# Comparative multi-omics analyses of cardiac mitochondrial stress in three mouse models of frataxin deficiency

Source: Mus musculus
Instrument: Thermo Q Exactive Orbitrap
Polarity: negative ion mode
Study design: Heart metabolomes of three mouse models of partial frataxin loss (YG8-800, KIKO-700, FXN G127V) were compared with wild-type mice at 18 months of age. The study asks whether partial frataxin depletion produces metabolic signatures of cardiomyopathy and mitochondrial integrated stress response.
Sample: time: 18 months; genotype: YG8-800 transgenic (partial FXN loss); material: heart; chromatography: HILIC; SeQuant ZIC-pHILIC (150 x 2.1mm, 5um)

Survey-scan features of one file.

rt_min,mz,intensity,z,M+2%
11.48,89.027,5.2e4,-,-
11.48,611.161,4.9e4,-,-
11.48,354.061,4.8e4,-,-
11.48,130.999,4.4e4,-,-
11.48,343.126,3.7e4,-,-
11.48,336.087,3.3e4,-,-
11.50,593.144,3.3e5,1,-
11.50,515.091,3.0e5,1,-
11.50,146.033,2.1e5,-,-
11.50,206.013,9.0e4,-,-
11.50,247.093,8.4e4,-,-
11.50,329.112,8.3e4,-,-
11.50,484.116,6.6e4,-,-
11.50,388.100,5.6e4,-,-
11.50,325.090,5.5e4,-,-
11.50,537.073,5.4e4,-,-
11.50,152.046,4.2e4,-,-
11.50,169.087,3.9e4,-,-
11.50,127.076,3.6e4,-,-
11.52,228.049,2.8e5,-,-
11.52,245.971,1.6e5,-,-
11.52,331.055,1.4e5,-,-
11.52,183.971,1.1e5,-,-
11.52,497.093,8.8e4,-,-
11.52,143.108,8.2e4,-,-
11.52,171.139,5.9e4,-,-
11.52,486.092,5.8e4,-,-
11.52,139.051,5.6e4,-,-
11.52,326.073,5.5e4,-,-
11.52,615.125,4.9e4,-,-
11.52,353.037,4.7e4,-,-
11.52,134.025,4.3e4,-,-
11.54,168.028,3.1e5,-,-
11.54,357.134,1.4e5,-,-
11.54,87.045,1.1e5,-,-
11.54,343.091,7.7e4,-,-
11.54,100.040,7.2e4,-,-
11.54,201.981,6.5e4,-,-
11.54,202.072,6.2e4,-,-
11.54,232.082,5.9e4,-,-
11.54,145.619,5.4e4,-,-
11.54,302.045,5.3e4,-,-
11.54,230.067,5.0e4,-,-
11.54,397.988,4.9e4,-,-
11.54,172.061,4.7e4,-,-
11.54,151.999,3.9e4,-,-
11.56,317.057,1.6e5,-,-
11.56,441.099,1.5e5,-,-
11.56,364.038,9.8e4,-,-
11.56,463.137,8.9e4,-,-
11.56,413.081,8.8e4,-,-
11.56,152.002,8.8e4,-,-
11.56,171.103,8.6e4,-,-
11.56,477.077,7.2e4,-,-
11.56,650.214,6.7e4,-,-
11.56,156.998,6.6e4,-,-
11.56,464.110,6.4e4,-,-
11.56,655.105,6.3e4,-,-
11.56,433.113,5.4e4,-,-
11.56,359.044,4.3e4,-,-
11.58,143.035,3.3e5,-,-
11.58,416.141,2.7e5,1,-
11.58,455.095,2.6e5,1,-
11.58,293.042,1.2e5,-,-
11.58,127.004,7.1e4,-,-
11.58,239.140,6.1e4,-,-
11.58,302.099,5.7e4,-,-
11.58,506.098,4.2e4,-,-
11.58,137.940,4.1e4,-,-
11.58,113.061,3.9e4,-,-
11.60,115.004,2.9e5,-,-
11.60,103.040,2.0e5,-,-
11.60,160.025,1.2e5,-,-
11.60,94.981,1.2e5,-,-
11.60,173.045,1.1e5,-,-
11.60,269.088,8.2e4,-,-
11.60,161.035,5.5e4,-,-
11.60,595.109,5.3e4,-,-
11.60,185.057,5.1e4,-,-
11.60,125.044,4.3e4,-,-
11.60,204.004,3.9e4,-,-
11.60,212.979,3.7e4,-,-
11.60,130.042,3.5e4,-,-
11.60,268.050,3.4e4,-,-
11.60,131.054,3.3e4,-,-
11.62,634.153,1.7e5,-,-
11.62,302.055,1.3e5,-,-
11.62,204.034,7.7e4,-,-
11.62,573.128,5.7e4,-,-
11.62,126.056,5.2e4,-,-
11.62,555.064,5.0e4,-,-
11.62,141.056,4.1e4,-,-
11.62,79.957,3.9e4,-,-
11.62,202.036,3.7e4,-,-
11.62,159.041,3.2e4,-,-
11.62,189.031,2.9e4,-,-
11.64,160.061,4.1e5,-,-
11.64,337.077,7.4e4,-,-
11.64,258.038,6.7e4,-,-
11.64,294.993,4.6e4,-,-
11.64,303.041,4.0e4,-,-
11.66,294.083,2.7e5,1,-
11.66,402.125,1.6e5,-,-
11.66,441.079,1.0e5,-,-
11.66,323.047,9.9e4,-,-
11.66,372.971,5.3e4,-,-
11.66,110.036,4.6e4,-,-
11.66,278.034,4.0e4,-,-
11.66,434.124,3.9e4,-,-
11.66,428.026,3.8e4,-,-
11.66,112.015,3.7e4,-,-
11.66,112.988,2.8e4,-,-
11.68,305.996,8.5e4,-,-
11.68,557.080,7.7e4,-,-
11.68,834.162,4.1e4,-,-
11.68,117.075,3.3e4,-,-
11.68,203.023,3.1e4,-,-
11.68,390.981,2.8e4,-,-
11.70,132.070,3.0e5,-,-
11.70,487.100,2.0e5,-,-
11.70,501.075,1.2e5,-,-
11.70,309.032,9.9e4,-,-
11.70,788.088,5.7e4,-,-
11.70,461.096,5.3e4,-,-
11.70,483.077,4.7e4,-,-
11.70,130.015,4.2e4,-,-
11.70,146.013,3.3e4,-,-
11.70,383.973,3.2e4,-,-
11.72,218.067,4.0e5,1,-
11.72,267.072,3.6e5,-,-
11.72,620.137,3.3e5,1,-
11.72,78.959,2.3e5,-,-
11.72,766.107,2.1e5,1,-
11.72,170.046,2.0e5,-,-
11.72,251.052,1.4e5,-,-
11.72,231.955,1.2e5,-,-
11.72,642.119,1.0e5,-,-
11.72,213.017,8.4e4,-,-
11.72,143.976,7.9e4,-,-
11.72,287.037,7.4e4,-,-
11.72,259.057,6.4e4,-,-
11.72,115.921,5.0e4,-,-
11.72,599.092,4.8e4,-,-
11.72,251.989,4.2e4,-,-
11.72,168.005,4.1e4,-,-
11.72,131.662,3.8e4,-,-
11.72,140.986,3.8e4,-,-
11.72,331.013,3.2e4,-,-
11.72,143.021,2.9e4,-,-
11.74,479.093,2.1e5,1,-
11.74,279.027,1.9e5,-,-
11.74,130.062,4.1e4,-,-
11.74,134.894,3.7e4,-,-
11.74,125.900,3.6e4,-,-
11.74,72.009,3.5e4,-,-
11.74,119.039,3.3e4,-,-
11.74,124.052,3.1e4,-,-
11.74,119.976,3.1e4,-,-
11.76,133.027,4.1e5,1,-
11.76,442.069,2.3e5,1,-
11.76,214.033,2.0e5,-,-
11.76,265.068,2.0e5,-,-
11.76,303.023,9.9e4,-,-
11.76,241.012,5.4e4,-,-
11.76,139.007,5.2e4,-,-
11.76,171.030,4.4e4,-,-
11.76,464.051,4.3e4,-,-
11.76,444.045,3.6e4,-,-
11.76,128.010,3.4e4,-,-
11.76,137.003,3.4e4,-,-
11.76,190.959,3.1e4,-,-
11.76,166.014,3.1e4,-,-
11.78,122.025,2.3e5,-,-
11.78,421.024,1.6e5,-,-
11.78,154.012,1.3e5,-,-
11.78,289.026,1.2e5,-,-
11.78,343.118,9.3e4,-,-
11.78,285.979,8.5e4,-,-
11.78,636.199,8.5e4,-,-
11.78,418.069,5.5e4,-,-
11.78,289.054,4.9e4,-,-
11.78,440.051,4.3e4,-,-
11.78,377.997,4.3e4,-,-
11.78,320.056,4.1e4,-,-
11.78,244.960,4.1e4,-,-
11.78,214.021,3.4e4,-,-
11.78,201.040,2.9e4,-,-
11.78,429.059,2.8e4,-,-
11.80,78.959,3.8e5,-,-
11.80,266.005,3.7e5,-,-
11.80,132.071,3.3e5,-,-
11.80,266.940,3.1e5,-,-
11.80,282.944,2.1e5,-,-
11.80,253.050,1.5e5,-,-
11.80,132.040,1.3e5,-,-
11.80,458.048,1.0e5,-,-
11.80,274.104,6.8e4,-,-
11.80,230.007,6.6e4,-,-
11.80,322.000,5.8e4,-,-
11.80,342.911,5.8e4,-,-
11.80,399.979,5.6e4,-,-
11.80,190.951,4.7e4,-,-
11.80,166.051,4.3e4,-,-
11.80,326.906,4.2e4,-,-
11.80,322.073,4.2e4,-,-
11.80,142.998,3.8e4,-,-
11.80,247.093,3.5e4,-,-
11.80,287.987,3.3e4,-,-
11.80,232.028,3.2e4,-,-
11.80,124.991,3.0e4,-,-
11.80,278.052,2.8e4,-,-
11.80,152.072,2.7e4,-,-
11.82,222.978,2.4e5,-,-
11.82,131.989,1.5e5,-,-
11.82,210.910,1.5e5,-,-
11.82,123.009,6.8e4,-,-
11.82,563.182,4.6e4,-,-
11.82,344.917,3.5e4,-,-
11.82,172.025,2.9e4,-,-
11.84,152.018,1.1e5,-,-
11.84,217.083,5.8e4,-,-
11.84,189.962,3.9e4,-,-
11.84,380.086,3.8e4,-,-
11.84,390.071,3.3e4,-,-
11.84,175.047,2.7e4,-,-
11.86,428.057,2.1e5,-,-
11.86,580.122,1.4e5,-,-
11.86,225.062,1.2e5,-,-
11.86,407.012,6.1e4,-,-
11.86,263.009,6.0e4,-,-
11.86,385.031,5.1e4,-,-
11.86,193.024,4.4e4,-,-
11.86,100.961,4.4e4,-,-
11.86,578.124,3.3e4,-,-
11.86,362.928,2.7e4,-,-
11.88,247.049,3.2e5,1,-
11.88,291.049,2.6e5,-,-
11.88,547.083,1.9e5,-,-
11.88,367.105,1.1e5,-,-
11.88,192.988,7.9e4,-,-
11.88,379.069,6.8e4,-,-
11.88,326.026,6.6e4,-,-
11.88,243.062,6.4e4,-,-
11.88,397.079,6.3e4,-,-
11.88,361.007,5.6e4,-,-
11.88,620.101,5.3e4,-,-
11.88,215.056,4.7e4,-,-
11.88,777.207,4.4e4,-,-
11.88,319.009,4.0e4,-,-
11.88,208.029,3.7e4,-,-
11.88,503.162,3.5e4,-,-
11.90,261.073,2.4e5,-,-
11.90,355.041,1.6e5,-,-
11.90,236.015,9.3e4,-,-
11.90,283.030,7.1e4,-,-
11.90,88.988,6.5e4,-,-
11.90,390.981,5.0e4,-,-
11.90,465.065,4.9e4,-,-
11.90,278.981,4.9e4,-,-
11.90,195.906,4.6e4,-,-
11.90,242.052,4.3e4,-,-
11.90,100.988,3.5e4,-,-
11.90,524.980,3.1e4,-,-
11.90,140.046,3.1e4,-,-
11.92,145.051,3.1e5,1,-
11.92,194.906,2.7e5,-,-
11.92,144.006,1.2e5,-,-
11.92,162.041,1.2e5,-,-
11.92,230.022,1.0e5,-,-
11.92,467.033,6.5e4,-,-
11.92,190.036,6.3e4,-,-
11.92,166.054,6.2e4,-,-
11.92,447.003,6.1e4,-,-
11.92,223.020,5.5e4,-,-
11.92,172.958,5.1e4,-,-
11.92,83.014,4.5e4,-,-
11.92,267.012,4.1e4,-,-
11.92,150.001,4.0e4,-,-
11.92,116.972,2.8e4,-,-
11.95,105.019,3.6e5,-,-
11.95,99.006,1.3e5,-,-
11.95,300.049,1.2e5,-,-
11.95,540.053,1.0e5,-,-
11.95,116.929,7.1e4,-,-
11.95,217.119,6.8e4,-,-
11.95,274.991,3.7e4,-,-
11.95,233.078,3.7e4,-,-
11.95,468.129,3.3e4,-,-
11.95,177.048,2.9e4,-,-
11.97,326.961,2.8e5,-,-
11.97,308.099,2.7e5,1,-
11.97,351.070,1.9e5,-,-
11.97,222.015,1.5e5,-,-
11.97,282.999,1.4e5,-,-
11.97,357.104,1.2e5,-,-
11.97,127.004,7.1e4,-,-
11.97,320.075,6.0e4,-,-
11.97,342.966,5.5e4,-,-
11.97,230.973,3.6e4,-,-
11.99,212.963,2.4e5,-,-
11.99,221.025,2.4e5,-,-
11.99,170.998,2.3e5,-,-
11.99,480.112,1.7e5,-,-
11.99,478.090,1.7e5,-,-
11.99,260.089,1.2e5,-,-
11.99,318.059,7.0e4,-,-
11.99,303.013,6.0e4,-,-
11.99,264.041,6.0e4,-,-
11.99,333.059,5.8e4,-,-
11.99,182.046,5.1e4,-,-
12.01,78.959,4.1e5,-,-
12.01,554.114,2.3e5,1,-
12.01,334.008,2.0e5,1,-
12.01,518.069,2.0e5,1,-
12.01,506.021,1.3e5,-,-
12.01,281.031,1.1e5,-,-
12.01,376.065,7.8e4,-,-
12.01,432.102,6.7e4,-,-
12.01,333.023,6.7e4,-,-
12.01,261.001,6.4e4,-,-
12.01,614.124,4.6e4,-,-
12.01,444.943,4.5e4,-,-
12.01,475.026,4.3e4,-,-
12.01,266.088,3.5e4,-,-
12.01,335.039,3.1e4,-,-
12.03,258.038,2.2e5,-,-
12.03,468.032,1.7e5,-,-
12.03,372.070,9.8e4,-,-
12.03,486.043,7.7e4,-,-
12.03,317.028,6.5e4,-,-
12.03,472.063,5.5e4,-,-
12.03,89.027,4.5e4,-,-
12.03,460.992,4.2e4,-,-
12.03,234.002,4.1e4,-,-
12.05,281.045,1.0e5,-,-
12.05,268.983,8.1e4,-,-
12.05,177.004,6.7e4,-,-
12.05,430.052,6.4e4,-,-
12.05,268.937,4.0e4,-,-
12.05,119.039,3.5e4,-,-
12.05,118.918,3.5e4,-,-
12.05,172.025,3.4e4,-,-
12.05,484.039,3.2e4,-,-
12.05,307.044,3.1e4,-,-
12.05,141.009,2.8e4,-,-
12.07,390.044,1.7e5,-,-
12.07,157.014,9.2e4,-,-
12.07,271.931,8.1e4,-,-
12.07,371.019,7.9e4,-,-
12.07,316.020,6.4e4,-,-
12.07,267.990,5.9e4,-,-
12.07,420.998,5.9e4,-,-
12.07,678.034,5.2e4,-,-
12.07,351.033,5.1e4,-,-
12.07,150.001,4.3e4,-,-
12.07,217.989,3.3e4,-,-
12.07,138.056,3.0e4,-,-
12.07,205.072,2.8e4,-,-
12.09,538.979,3.9e5,1,-
12.09,537.016,3.5e5,1,-
12.09,253.009,3.3e5,-,-
12.09,366.966,2.8e5,1,-
12.09,384.976,2.6e5,-,-
12.09,709.029,1.3e5,-,-
12.09,351.006,1.2e5,1,-
12.09,379.029,1.0e5,-,-
12.09,475.062,9.9e4,-,-
12.09,250.973,8.7e4,-,-
12.09,268.974,8.6e4,-,-
12.09,573.040,7.7e4,-,-
12.09,85.757,7.4e4,-,-
12.09,303.048,6.7e4,-,-
12.09,828.066,4.8e4,-,-
12.09,731.011,4.2e4,-,-
12.09,850.047,3.8e4,-,-
12.09,656.052,3.7e4,-,-
12.09,311.021,3.0e4,-,-
12.11,296.021,2.6e5,-,-
12.11,310.994,2.2e5,-,-
12.11,326.989,2.0e5,-,-
12.11,138.980,9.1e4,-,-
12.11,152.996,5.5e4,-,-
12.11,130.062,5.5e4,-,-
12.11,141.019,5.4e4,-,-
12.11,211.001,5.2e4,-,-
12.11,341.004,4.9e4,-,-
12.11,142.015,4.7e4,-,-
12.11,271.105,3.7e4,-,-
12.11,387.014,3.6e4,-,-
12.13,365.002,3.1e5,-,-
12.13,71.014,1.7e5,-,-
12.13,529.117,7.5e4,-,-
12.13,595.021,4.9e4,-,-
12.13,348.909,4.8e4,-,-
12.13,558.997,3.8e4,-,-
12.13,382.094,3.4e4,-,-
12.13,429.050,3.2e4,-,-
12.15,415.041,1.8e5,-,-
12.15,730.078,1.1e5,1,-
12.15,349.018,8.3e4,-,-
